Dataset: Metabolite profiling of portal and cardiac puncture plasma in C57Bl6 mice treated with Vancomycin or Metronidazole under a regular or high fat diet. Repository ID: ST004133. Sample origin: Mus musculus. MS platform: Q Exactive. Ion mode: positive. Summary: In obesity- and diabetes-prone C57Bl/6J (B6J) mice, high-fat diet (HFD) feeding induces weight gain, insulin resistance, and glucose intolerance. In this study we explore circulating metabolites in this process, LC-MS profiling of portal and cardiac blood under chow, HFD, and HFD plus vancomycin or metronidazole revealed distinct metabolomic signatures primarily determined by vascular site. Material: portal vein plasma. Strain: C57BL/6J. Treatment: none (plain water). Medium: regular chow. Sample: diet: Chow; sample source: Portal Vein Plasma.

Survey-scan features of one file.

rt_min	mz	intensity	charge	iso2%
6.07	302.212	8.7e5	1	-
6.08	140.070	3.2e5	-	-
6.08	545.374	2.9e5	-	-
6.08	491.008	2.8e5	3	-
6.08	727.493	2.1e5	2	-
6.08	81.017	2.0e6	-	-
6.08	465.319	2.2e5	-	-
6.08	319.220	1.9e5	-	-
6.09	597.747	3.1e5	1	-
6.09	250.078	1.1e6	1	-
6.09	544.379	4.2e5	3	-
6.09	145.169	2.9e5	1	-
6.09	183.091	2.6e5	-	-
6.10	74.096	3.2e6	-	-
6.10	172.205	2.1e5	-	-
6.10	632.103	2.0e5	-	-
6.10	432.277	1.5e6	1	3
6.10	202.052	4.5e5	1	-
6.11	300.197	9.1e5	1	6
6.11	430.227	8.3e5	1	-
6.11	578.400	3.8e5	3	-
6.12	228.096	9.1e5	1	-
6.12	628.324	5.1e5	1	8
6.12	274.089	2.0e5	1	-
6.12	455.185	3.2e6	1	3
6.12	254.210	3.8e5	1	-
6.12	300.287	3.3e5	1	-
6.13	525.031	3.4e5	1	-
6.13	477.167	2.9e5	1	-
6.14	223.106	8.5e5	-	-
6.14	173.106	7.9e5	1	-
6.14	201.112	6.3e5	1	-
6.14	124.086	5.0e5	1	-
6.14	338.084	3.8e5	1	-
6.15	173.077	3.4e5	-	-
6.15	525.365	3.1e5	3	-
6.15	612.422	2.1e5	3	-
6.15	516.299	1.3e6	1	6
6.16	146.979	1.5e6	-	-
6.16	101.070	4.6e5	-	-
6.16	171.185	4.0e5	1	-
6.16	124.075	4.0e5	-	-
6.16	102.127	3.8e5	-	-
6.16	292.225	2.0e5	1	-
6.17	264.078	4.2e5	1	-
6.18	516.352	2.2e5	-	-
6.18	104.061	2.0e6	-	-
6.18	86.060	8.1e5	-	-
6.18	103.053	5.4e5	-	-
6.18	100.111	2.5e5	-	-
6.18	132.047	2.3e5	-	-
6.18	436.298	2.1e5	-	-
6.18	604.349	2.0e5	-	-
6.18	232.062	1.6e6	-	-
6.18	277.087	1.2e6	-	-
6.18	365.102	7.4e5	-	-
6.18	189.122	6.5e5	-	-
6.18	274.181	3.2e5	-	-
6.19	144.981	2.5e6	-	-
6.19	343.121	1.8e6	-	-
6.19	474.202	9.6e5	1	-
6.19	369.381	4.2e5	-	-
6.19	77.037	2.9e5	-	-
6.19	327.204	2.8e5	-	-
6.19	80.024	6.0e5	-	-
6.19	253.116	5.5e5	-	-
6.19	559.052	4.1e5	3	-
6.20	248.073	7.8e5	-	-
6.20	77.037	6.8e5	-	-
6.20	107.048	2.1e5	-	-
6.20	354.135	6.7e5	-	-
6.21	163.132	1.0e6	-	-
6.22	417.128	2.4e6	-	-
6.22	78.045	9.4e5	-	-
6.22	398.161	5.6e5	-	-
6.22	230.043	1.6e6	-	-
6.22	159.976	1.4e6	-	-
6.22	639.924	1.6e6	-	-
6.23	118.064	1.8e6	-	-
6.23	159.978	1.5e6	-	-
6.23	246.071	9.4e5	-	-
6.23	77.037	8.4e5	-	-
6.23	408.267	7.0e5	-	-
6.23	91.053	6.8e5	-	-
6.23	188.021	6.5e5	-	-
6.23	160.036	5.6e5	-	-
6.23	123.060	1.4e6	-	-
6.24	78.045	2.0e6	-	-
6.24	208.043	1.2e6	-	-
6.24	144.080	1.8e6	-	-
6.26	454.075	2.6e6	-	-
6.26	265.080	1.8e6	-	-
6.26	639.920	1.5e6	-	-
6.26	706.098	1.1e6	-	-
6.26	159.979	1.1e6	-	-
6.27	127.021	2.0e6	-	-
6.28	81.017	1.9e6	-	-
6.28	213.059	1.3e6	-	-
6.28	503.059	8.0e5	-	-
6.28	218.063	6.1e5	-	-
6.28	376.048	2.7e6	-	-
6.28	194.036	1.7e6	-	-
6.28	523.045	1.5e6	-	-
6.28	127.018	1.3e6	-	-
6.28	143.048	6.9e5	-	-
6.28	343.121	4.2e5	-	-
6.29	628.073	5.2e5	-	-
6.29	378.044	3.7e5	-	-
6.29	167.048	2.9e6	-	-
6.29	108.011	2.8e6	-	-
6.29	626.076	2.1e6	-	-
6.29	273.017	7.6e5	-	-
6.29	407.277	3.8e5	-	-
6.29	751.087	3.8e5	-	-
6.30	128.025	1.6e6	-	-
6.30	163.132	8.2e5	-	-
6.30	773.069	6.5e5	-	-
6.30	466.326	3.9e5	-	-
6.30	573.728	3.4e5	-	-
6.30	252.033	2.6e5	-	-
6.30	327.145	2.6e5	-	-
6.30	398.030	1.7e6	-	-
6.30	309.179	5.5e5	-	-
6.30	171.185	5.4e5	-	-
6.30	333.124	4.6e5	-	-
6.30	167.153	4.2e5	-	-
6.30	139.122	4.2e5	-	-
6.30	112.050	3.9e5	-	-
6.30	80.020	3.3e5	-	-
6.30	192.088	2.8e5	-	-
6.30	114.091	2.7e5	-	-
6.30	669.452	2.2e5	-	-
6.30	96.371	1.9e5	-	-
6.30	219.075	1.6e6	1	-
6.30	464.311	6.7e5	1	-
6.30	538.366	2.4e5	2	-
6.30	129.020	2.1e5	-	-
6.30	168.051	2.0e5	-	-
6.30	661.119	1.9e5	-	-
6.31	195.122	1.0e6	-	-
6.31	136.083	9.5e5	-	-
6.31	319.109	5.0e5	-	-
6.31	122.096	3.3e5	-	-
6.31	539.706	2.7e5	-	-
6.31	540.377	2.6e5	-	-
6.31	136.021	1.9e5	-	-
6.31	286.272	5.1e5	-	-
6.31	141.000	3.3e5	-	-
6.31	467.295	2.7e5	-	-
6.31	300.199	2.5e5	-	-
6.31	520.694	2.5e5	-	-
6.31	111.091	2.0e5	-	-
6.32	145.169	3.6e5	-	-
6.32	240.179	2.8e5	-	-
6.32	502.290	2.1e6	-	-
6.32	169.985	8.9e5	-	-
6.32	146.980	7.4e5	-	-
6.32	101.070	6.7e5	-	-
6.32	607.750	3.5e5	3	-
6.32	173.200	2.5e5	-	-
6.33	83.060	4.3e5	-	-
6.33	341.081	2.1e5	-	-
6.33	115.122	2.0e5	-	-
6.33	143.154	3.4e5	-	-
6.33	173.077	3.0e5	-	-
6.33	198.096	2.5e5	-	-
6.33	521.028	2.5e5	-	-
6.33	331.121	2.2e5	-	-
6.34	220.107	2.2e5	-	-
6.34	100.075	2.1e5	-	-
6.34	116.106	2.0e5	-	-
6.34	476.304	1.3e6	1	5
6.34	173.164	7.3e5	1	-
6.34	257.093	2.9e5	-	-
6.34	141.065	2.2e5	-	-
6.34	196.153	1.9e5	-	-
6.34	151.096	6.2e5	-	-
6.34	132.101	3.4e5	-	-
6.34	481.309	2.0e5	-	-
6.35	438.295	1.4e6	1	4
6.35	423.268	1.0e6	1	-
6.35	365.103	5.4e5	1	-
6.35	325.110	2.0e5	-	-
6.35	120.047	2.0e5	-	-
6.35	327.065	1.3e6	-	-
6.35	204.040	6.9e5	-	-
6.35	605.919	2.7e5	2	-
6.35	554.381	2.3e5	-	-
6.36	80.024	6.4e5	-	-
6.36	191.081	1.4e6	1	-
6.36	183.068	6.2e5	1	-
6.36	548.272	2.7e5	1	-
6.37	173.070	4.5e5	1	-
6.37	255.078	3.0e5	-	-
6.37	554.715	2.4e5	-	-
6.37	458.311	2.3e5	-	-
6.37	588.403	2.3e5	3	-
6.37	520.359	2.2e5	-	-
6.37	359.161	2.0e5	-	-
6.38	221.091	3.0e6	1	-
6.38	207.112	6.5e5	-	-
6.38	192.088	2.6e5	-	-
6.38	455.331	2.3e5	-	-
6.38	391.281	2.2e5	-	-
6.38	360.147	6.1e5	-	-
6.38	642.107	2.0e5	3	-
6.39	560.324	1.5e6	1	-
6.39	281.111	1.3e6	1	-
6.39	80.024	6.6e5	-	-
6.39	544.167	4.4e5	1	-
6.39	237.085	2.8e5	-	-
6.39	570.278	2.1e5	-	-
6.39	296.093	3.3e5	-	-
6.39	579.190	2.8e5	1	-
6.40	226.052	2.6e6	1	-
6.40	138.091	4.7e5	-	-
6.40	167.015	2.3e5	-	-
6.40	535.034	2.3e5	3	-
6.40	104.061	5.2e5	-	-
6.40	216.112	2.1e5	-	-
6.40	447.060	2.0e5	-	-
6.40	502.290	2.1e6	1	-
6.40	604.141	1.8e6	1	25
6.40	121.064	8.8e5	1	-
6.40	504.304	6.5e5	1	-
6.40	565.279	5.0e5	1	-
6.40	121.087	2.5e5	-	-
6.41	425.078	1.6e6	1	12
6.41	626.122	5.2e5	1	-
6.41	204.039	4.5e5	-	-
6.41	128.081	2.1e5	-	-
6.41	480.306	2.9e6	1	-
6.41	258.190	2.7e5	-	-
6.42	193.096	9.9e5	-	-
6.42	246.015	8.8e5	1	-
6.42	217.103	2.9e5	-	-
6.42	667.795	2.4e5	-	-
6.42	308.192	2.4e5	-	-
6.42	318.179	2.2e5	-	-
6.42	512.464	2.1e5	1	-
6.42	546.279	2.4e5	-	-
6.43	205.096	7.4e5	-	-
6.43	468.306	2.1e5	1	-
6.44	124.086	5.2e5	-	-
6.44	244.226	2.9e5	-	-
6.44	272.231	2.7e5	-	-
6.44	277.174	2.3e5	-	-
6.44	264.050	8.3e5	-	-
6.45	500.273	4.8e5	1	-
6.45	120.080	1.3e6	1	-
6.46	315.135	6.1e5	1	-
6.46	441.279	5.2e5	1	-
6.46	385.376	2.9e5	-	-
6.46	443.295	2.2e6	1	-
6.47	476.272	1.1e6	1	-
6.47	141.000	2.6e5	-	-
6.47	639.331	1.2e6	1	6
6.47	762.459	1.0e6	1	-
6.48	617.350	1.1e6	1	-
6.48	77.293	4.8e5	-	-
6.48	120.080	2.4e6	1	-
6.48	410.292	6.7e5	1	-
6.48	367.268	2.9e5	-	-
6.48	661.313	2.7e5	1	-
6.49	353.142	1.1e6	1	-
6.49	90.275	3.0e5	-	-
6.50	171.148	6.8e5	-	-
6.50	264.194	2.5e5	-	-
6.50	449.282	2.7e6	1	-
6.50	198.184	4.6e5	-	-
6.50	146.153	2.2e5	-	-
6.50	218.047	2.1e5	-	-
6.51	409.289	3.0e6	-	-
6.51	214.154	8.4e5	-	-
6.51	156.101	6.7e5	-	-
6.52	272.206	1.2e6	1	-
6.52	128.106	5.6e5	-	-
6.52	106.823	4.4e5	-	-
6.52	396.179	3.7e5	-	-
6.52	143.154	2.7e5	-	-
6.52	146.153	2.5e5	-	-
6.52	86.096	2.9e5	-	-
6.52	100.111	9.2e5	-	-
6.52	254.196	2.5e5	-	-
6.52	204.038	2.0e5	-	-
6.53	214.656	2.1e5	-	-
6.53	675.433	2.2e5	-	-
6.53	116.106	2.0e5	-	-
6.53	87.055	2.0e5	-	-
6.54	399.305	1.3e6	1	-
6.54	101.070	7.5e5	-	-
6.54	151.096	4.0e5	-	-
6.54	102.127	5.8e5	-	-
6.54	90.976	4.1e5	-	-
6.54	173.077	2.8e5	-	-
6.55	115.069	1.4e6	-	-
6.55	200.073	7.1e5	1	-
6.55	394.182	1.0e6	1	-
6.56	201.068	4.1e5	-	-
6.56	473.208	3.7e5	1	-
6.57	160.132	3.6e5	-	-
6.57	227.124	3.1e6	1	-
6.57	520.330	9.8e5	1	6
6.57	115.063	6.3e5	-	-
6.57	456.402	2.6e5	1	-
6.57	609.304	2.1e5	1	-
6.57	282.227	2.0e5	-	-
6.58	115.069	2.6e6	1	-
6.58	790.566	2.4e6	1	-
6.58	790.603	1.3e6	1	14
6.58	249.105	6.5e5	1	-
6.58	289.045	4.6e5	-	-
6.58	245.184	3.8e5	1	-
6.58	86.071	3.5e5	-	-
6.58	291.043	2.6e5	-	-
6.58	489.222	2.1e5	-	-
6.58	354.182	1.2e6	1	-
6.58	454.386	2.6e5	1	-
6.59	766.568	1.8e6	1	-
6.60	604.350	1.3e6	1	7
6.60	766.603	2.9e5	1	-
6.60	411.305	2.5e5	1	-
6.60	173.070	2.4e6	1	-
6.60	415.300	7.5e5	1	-
6.60	130.097	2.3e5	-	-
6.61	764.551	3.3e5	1	-
6.61	86.948	2.7e5	-	-
6.62	794.597	1.6e6	1	-
6.62	86.949	1.0e6	-	-
6.62	89.617	3.5e5	-	-
6.62	89.615	2.4e5	-	-
6.62	427.386	2.9e5	1	-
6.63	796.576	1.5e6	1	-
6.64	792.582	1.8e6	1	-
6.64	794.560	4.2e5	1	-
6.64	272.256	1.9e5	-	-
6.64	796.612	6.5e5	-	-
6.64	86.948	2.7e6	-	-
6.64	159.091	5.2e5	1	-
6.65	86.726	6.0e5	-	-
6.65	227.078	2.3e5	-	-
6.65	157.075	2.1e5	-	-
6.65	206.093	2.0e5	-	-
6.65	86.948	3.2e6	-	-
6.65	87.061	2.0e6	-	-
6.65	87.060	1.5e6	-	-
6.65	428.371	1.1e6	1	-
6.65	792.545	5.7e5	1	-
6.65	195.639	3.3e5	-	-
6.65	87.172	2.7e5	-	-
6.65	276.099	2.1e5	-	-
6.65	146.059	2.0e5	-	-
6.66	87.396	1.0e6	-	-
6.66	797.617	3.1e5	-	-
6.66	768.583	2.9e6	1	-
6.66	87.396	1.6e6	-	-
6.66	87.508	6.8e5	-	-
6.66	86.724	4.4e5	-	-
6.66	87.172	3.3e5	-	-
6.67	798.592	6.8e5	1	-
6.67	778.532	5.7e5	1	-
6.67	768.546	5.3e5	1	-
6.67	412.289	2.1e5	-	-
6.68	426.355	2.9e6	1	-
6.68	742.569	7.2e5	1	-
6.68	87.174	1.8e6	-	-
6.68	87.173	1.1e6	-	-
6.68	87.285	8.0e5	-	-
6.68	301.120	2.4e5	-	-
6.69	196.646	4.6e5	-	-
6.69	87.509	2.7e6	-	-
6.69	87.508	2.1e6	-	-
6.69	787.520	4.5e5	-	-
6.70	770.561	1.2e6	1	-
6.70	770.596	5.7e5	-	-
6.70	380.253	2.3e5	-	-
6.70	87.619	3.7e5	-	-
6.71	117.065	4.3e5	-	-
6.71	209.091	4.2e5	-	-
6.71	424.339	6.3e5	-	-
6.71	771.600	2.4e5	-	-
6.71	84.059	2.4e5	-	-
6.72	84.393	3.0e6	-	-
6.72	425.343	3.2e5	-	-
6.72	773.617	2.7e5	-	-
6.73	759.637	1.2e6	1	-
6.73	84.619	1.3e6	-	-
6.73	184.072	1.2e6	-	-
6.73	759.657	4.1e5	-	-
6.73	84.730	2.5e5	-	-
6.74	84.507	2.9e6	-	-
6.74	189.639	8.3e5	-	-
6.75	270.216	2.4e5	-	-
6.75	189.890	3.6e5	-	-
6.75	425.284	3.1e5	-	-
6.76	84.505	1.6e6	-	-
6.76	84.619	1.3e6	-	-
6.76	760.647	7.3e5	1	-
6.76	84.617	6.6e5	-	-
6.76	190.142	2.0e5	-	-
